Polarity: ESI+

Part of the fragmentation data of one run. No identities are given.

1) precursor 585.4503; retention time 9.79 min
81.0312 / 493
109.1041 / 455
133.0789 / 569
181.0814 / 417
191.1295 / 436
211.0897 / 474
231.0654 / 360
245.0102 / 531
247.9278 / 360
255.0693 / 436
273.1133 / 399
274.9916 / 721
281.2929 / 531
287.9190 / 607
313.1646 / 399
315.1140 / 380
323.1869 / 607
325.2958 / 360
329.1624 / 531
332.9355 / 360
345.1841 / 360
393.9792 / 380
395.3744 / 341
412.9046 / 341
419.0495 / 360
477.2131 / 512
496.2183 / 360
526.4171 / 455
528.3784 / 436
530.3953 / 512
567.4590 / 531
568.1593 / 436
582.3058 / 968
582.4704 / 399
583.2685 / 1006
585.4480 / 10000

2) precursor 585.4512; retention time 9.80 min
123.1156 / 223
124.0859 / 199
125.0810 / 385
165.1072 / 223
191.8983 / 285
227.2169 / 298
243.1725 / 310
253.1055 / 323
263.1729 / 211
270.9803 / 372
283.2629 / 261
290.8648 / 335
291.9837 / 199
314.2785 / 298
320.2392 / 397
331.2061 / 236
332.9345 / 285
333.1680 / 248
339.1466 / 298
395.3690 / 261
429.2768 / 223
455.9854 / 298
475.2581 / 223
485.2985 / 273
495.9916 / 273
505.3502 / 199
505.4920 / 211
529.4033 / 434
530.3746 / 285
558.0169 / 484
563.5427 / 285
582.3044 / 620
583.2644 / 310
583.4308 / 223
583.5647 / 347
585.4510 / 10000

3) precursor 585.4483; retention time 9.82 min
82.9437 / 170
83.0861 / 156
85.1051 / 163
106.0369 / 184
181.0237 / 149
237.1143 / 347
250.8600 / 184
256.1182 / 163
267.1200 / 177
290.9299 / 156
299.1662 / 220
299.2391 / 191
307.3096 / 156
309.9325 / 220
323.8128 / 191
337.1320 / 142
339.1915 / 142
351.1705 / 184
372.8964 / 170
374.9869 / 191
399.3508 / 248
416.7848 / 170
417.7686 / 156
455.7890 / 177
479.3575 / 177
497.1895 / 156
503.7909 / 199
529.3898 / 149
531.4337 / 191
554.1003 / 220
558.0106 / 234
564.5607 / 354
575.2886 / 149
583.3673 / 482
585.4482 / 10000

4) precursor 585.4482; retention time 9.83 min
117.0907 / 250
123.0776 / 183
150.0552 / 193
159.1408 / 212
164.0939 / 202
173.1183 / 241
180.0688 / 260
183.1152 / 221
187.1727 / 221
208.9029 / 231
220.2064 / 183
221.0735 / 193
221.9388 / 250
245.1505 / 241
253.0349 / 231
254.0412 / 221
268.1622 / 202
301.0910 / 250
306.1383 / 231
308.2945 / 212
313.1664 / 202
413.9855 / 212
418.1158 / 269
439.1942 / 279
446.0685 / 298
545.5700 / 202
557.9929 / 366
558.3997 / 279
582.3599 / 279
583.2887 / 462
583.5020 / 183
585.4501 / 10000

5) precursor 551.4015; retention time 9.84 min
89.0589 / 496
115.0725 / 652
115.9639 / 470
123.0792 / 783
124.0845 / 548
153.0596 / 783
164.9637 / 1175
169.1935 / 705
173.0993 / 652
181.1724 / 522
190.8934 / 470
193.0039 / 601
197.0903 / 1149
210.0802 / 652
223.0951 / 418
236.0610 / 444
281.0724 / 548
298.3463 / 1122
300.3513 / 783
309.1648 / 548
311.1606 / 601
325.1802 / 627
325.2990 / 444
341.1200 / 418
435.2359 / 496
467.3209 / 470
519.3257 / 444
548.5142 / 914
549.2378 / 601
549.2910 / 652
549.3697 / 705
549.4247 / 601
551.4081 / 10000

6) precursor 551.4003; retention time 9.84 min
95.0090 / 570
117.0534 / 504
117.9555 / 439
125.0151 / 548
139.1120 / 482
168.1119 / 439
191.1172 / 439
209.0841 / 417
212.0126 / 439
227.1276 / 417
227.2394 / 439
233.1738 / 768
264.2705 / 504
269.2581 / 570
305.2432 / 417
309.1158 / 504
315.0556 / 461
323.2055 / 548
336.9085 / 592
351.1888 / 439
370.9469 / 461
383.8117 / 395
385.0542 / 570
395.2596 / 724
449.7893 / 461
466.3019 / 439
470.3735 / 746
487.0283 / 746
505.9947 / 482
509.0441 / 570
524.9132 / 768
528.7662 / 570
549.0191 / 461
549.3134 / 877
549.3663 / 1228
551.4042 / 10000

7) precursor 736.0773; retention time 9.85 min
133.0928 / 2974
173.0783 / 3154
218.0620 / 2343
233.1842 / 2522
267.1142 / 2522
279.2167 / 2883
282.1980 / 3784
309.2771 / 3965
341.1477 / 2974
351.0937 / 3064
380.2454 / 2883
400.9525 / 3604
553.4899 / 2703
561.3694 / 2343
596.3763 / 2433
659.5691 / 3154
678.7878 / 2974
707.0189 / 2974
708.9401 / 2522
720.7487 / 2522
726.5140 / 2883
727.5468 / 2612
732.7765 / 2883
733.5155 / 2612
734.1860 / 2612
734.4996 / 9551
734.5309 / 10000
736.0855 / 3694

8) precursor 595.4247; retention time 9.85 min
117.0907 / 3926
137.0600 / 3748
184.9825 / 3570
209.0775 / 8389
217.0868 / 3748
233.1643 / 3926
250.1068 / 4463
252.1135 / 4285
258.1650 / 4641
291.1389 / 3393
303.9374 / 5000
310.3099 / 4463
311.3134 / 3748
319.2681 / 4819
322.1775 / 3748
323.1075 / 4641
336.2298 / 3926
337.0421 / 3393
353.1677 / 6248
383.1617 / 4285
384.1625 / 4107
393.1393 / 4463
418.7876 / 4285
466.2910 / 3570
478.2055 / 4285
481.2962 / 4107
509.3700 / 3393
512.9481 / 4285
531.3312 / 3393
592.2752 / 4463
592.4502 / 7678
593.4156 / 10000
593.5546 / 7141
593.9224 / 3393

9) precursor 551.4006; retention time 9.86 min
74.9389 / 260
95.0868 / 230
117.0911 / 210
153.0790 / 290
160.9977 / 200
171.9958 / 220
174.0821 / 220
186.1189 / 300
236.9995 / 310
247.9050 / 260
253.0862 / 350
263.2451 / 260
299.2911 / 300
305.1420 / 210
325.1303 / 210
333.8810 / 290
346.8955 / 200
347.2186 / 220
352.2151 / 340
355.2889 / 220
386.8009 / 300
419.2101 / 240
437.2217 / 220
472.3366 / 210
475.2129 / 390
478.3121 / 210
489.8021 / 200
513.4988 / 220
548.0695 / 220
549.0087 / 200
549.0453 / 450
549.2395 / 569
549.3936 / 340
549.5526 / 250
551.4037 / 10000

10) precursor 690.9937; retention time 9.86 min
87.0450 / 773
97.0554 / 698
197.0881 / 773
215.1508 / 1172
233.1879 / 798
279.8722 / 798
282.2134 / 673
286.8598 / 748
296.1925 / 798
302.7115 / 773
319.2047 / 848
356.8257 / 773
377.2415 / 798
438.7909 / 698
467.2995 / 1521
493.8219 / 848
583.9083 / 798
604.4037 / 773
686.3753 / 648
686.8013 / 1346
687.1390 / 8203
687.3555 / 648
687.4695 / 10000
687.5538 / 898
687.8032 / 7808
687.8662 / 848
688.1346 / 2494
688.4973 / 2744
688.5903 / 673
688.6788 / 698
689.0011 / 798
689.4822 / 1172
690.9946 / 2394

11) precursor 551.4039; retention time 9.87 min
95.0710 / 303
107.0940 / 218
116.0276 / 274
159.0424 / 265
177.1108 / 208
184.8910 / 180
195.1039 / 284
216.0607 / 312
217.0824 / 350
218.0652 / 331
237.1265 / 208
241.1950 / 218
286.2784 / 189
306.1456 / 199
307.1889 / 208
307.9913 / 208
309.1477 / 218
371.2341 / 293
381.0186 / 208
388.9993 / 255
402.2239 / 208
462.9755 / 265
486.9672 / 237
487.4012 / 322
489.9151 / 189
510.9851 / 246
511.3541 / 189
525.9150 / 255
538.4097 / 227
542.9012 / 293
546.8461 / 255
548.3570 / 445
548.5789 / 284
549.3088 / 331
549.3662 / 218
551.4041 / 10000

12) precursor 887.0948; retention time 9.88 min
108.0876 / 1169
134.0869 / 1343
154.9992 / 1256
169.1979 / 996
195.1354 / 1256
203.0974 / 1213
283.2127 / 996
283.2585 / 2858
284.2650 / 1992
309.2682 / 1126
310.2688 / 1082
316.2049 / 1126
480.3509 / 1169
525.3551 / 1126
531.8584 / 1169
649.4777 / 1039
699.9203 / 1429
718.6730 / 1169
738.5707 / 1039
766.5165 / 1082
800.6085 / 1689
804.0549 / 1299
805.0463 / 1169
805.5271 / 1169
806.5267 / 1949
808.8871 / 1386
868.7798 / 1126
881.0112 / 1039
883.1149 / 1082
883.5756 / 3679
883.6837 / 1386
884.1000 / 3160
884.5997 / 2122
885.0969 / 1602
885.4320 / 2295
887.0923 / 10000
